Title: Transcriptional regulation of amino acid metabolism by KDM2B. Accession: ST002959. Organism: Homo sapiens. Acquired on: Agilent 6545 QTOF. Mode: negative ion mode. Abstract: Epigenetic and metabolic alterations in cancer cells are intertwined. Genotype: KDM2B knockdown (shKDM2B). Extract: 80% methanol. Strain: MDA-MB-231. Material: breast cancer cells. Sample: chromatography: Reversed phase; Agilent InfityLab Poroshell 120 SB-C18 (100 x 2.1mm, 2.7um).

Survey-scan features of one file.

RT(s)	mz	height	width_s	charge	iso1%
1067	449.0239	4.0e4	14	-	-
1067	363.0084	3.6e4	9	-	-
1068	164.8350	7.7e4	115	-	-
1068	613.3642	4.9e4	9	-	-
1068	417.0003	4.0e4	32	-	-
1068	445.0319	3.5e4	4	-	-
1071	162.8379	2.3e5	167	-	-
1071	160.8408	2.2e5	170	-	-
1071	163.0046	6.4e4	14	-	-
1071	180.9720	9.8e4	52	-	-
1071	449.0059	4.0e4	23	-	-
1071	110.9838	3.7e4	7	-	-
1072	804.5780	8.4e4	69	-	-
1072	333.0186	6.1e4	5	-	-
1072	393.1716	6.7e4	14	1	25
1072	429.0360	4.0e4	26	-	-
1073	613.4291	4.9e4	9	-	-
1073	303.0566	3.9e4	4	-	-
1073	417.3414	2.2e5	78	-	-
1073	400.3428	4.5e4	5	-	-
1073	631.4401	4.0e4	52	1	39
1074	327.1797	1.2e5	13	-	-
1074	459.3793	4.1e4	38	-	-
1075	571.4970	7.5e4	12	-	-
1075	343.2491	4.7e4	7	-	-
1075	501.0367	4.2e4	157	-	-
1076	163.0387	8.1e4	4	-	-
1076	553.4957	5.3e4	16	1	44
1076	283.0005	4.1e4	25	-	-
1076	509.3345	3.9e4	66	-	-
1076	533.0060	3.8e4	14	-	-
1076	375.0277	3.7e4	3	-	-
1076	629.4446	3.6e4	45	-	-
1076	582.5299	2.1e5	25	1	24
1076	411.2428	3.9e4	5	-	-
1080	550.4037	2.2e5	55	1	24
1080	495.3182	5.4e4	76	-	-
1080	353.0045	4.6e4	239	-	-
1080	453.0185	3.5e4	46	-	-
1082	391.2524	8.4e4	55	-	-
1082	265.1481	4.7e4	2	-	-
1082	367.2643	4.7e4	4	-	-
1082	381.3372	4.7e4	4	1	27
1083	283.0215	3.9e4	8	-	-
1083	160.0267	3.8e4	14	-	-
1083	467.0145	4.8e4	133	-	-
1084	435.2111	1.4e5	9	1	27
1084	399.2754	1.0e5	4	1	22
1084	489.3627	8.7e4	36	-	-
1084	525.3571	7.6e4	49	1	39
1084	418.3443	6.6e4	75	-	-
1084	269.2124	4.1e4	20	-	-
1085	285.2435	2.2e5	4	1	18
1085	537.3860	1.4e5	63	1	39
1085	627.3784	4.1e4	47	1	58
1085	201.0219	3.6e4	5	-	-
1085	363.0280	3.6e4	28	-	-
1086	385.3144	8.3e4	54	-	-
1086	445.0317	3.9e4	41	-	-
1087	199.8043	7.7e4	62	-	-
1087	527.3545	4.1e4	28	-	-
1088	331.0223	4.8e4	34	-	-
1088	395.0340	3.5e4	6	-	-
1088	341.2702	4.8e4	8	-	-
1088	110.9838	3.8e4	10	-	-
1089	473.0043	5.5e4	45	-	-
1089	357.2646	4.2e4	5	-	-
1089	417.0172	3.9e4	5	-	-
1089	355.2858	5.4e4	4	1	20
1089	551.4025	5.3e4	30	-	-
1090	221.8511	3.5e4	65	-	-
1090	102.9554	1.2e5	172	-	-
1091	630.4420	4.8e4	52	-	-
1091	401.3095	4.7e4	62	-	-
1092	610.5608	2.2e5	28	-	-
1092	163.0046	7.9e4	5	-	-
1092	431.3194	8.0e4	106	-	-
1092	201.0218	4.0e4	2	-	-
1092	587.4319	3.6e4	47	-	-
1093	327.2538	6.8e4	4	-	-
1093	283.0214	3.7e4	7	-	-
1093	406.9959	3.7e4	41	-	-
1094	367.2463	5.4e4	4	-	-
1094	405.2835	3.7e4	3	-	-
1094	417.0179	3.6e4	4	-	-
1095	337.2051	2.6e5	8	1	21
1095	614.4303	5.1e4	47	-	-
1095	611.5636	4.8e4	30	-	-
1095	283.0004	4.1e4	15	-	-
1095	615.4261	4.0e4	49	-	-
1095	583.0408	4.0e4	103	-	-
1095	173.0269	9.4e4	5	-	-
1095	599.5296	8.5e4	21	1	37
1095	570.4228	5.8e4	45	-	-
1096	371.0148	5.6e4	128	-	-
1096	417.0000	3.5e4	6	-	-
1097	571.4188	7.0e4	21	-	-
1097	429.1943	6.5e4	7	1	29
1097	500.4189	4.3e4	8	-	-
1097	351.2520	3.5e4	8	-	-
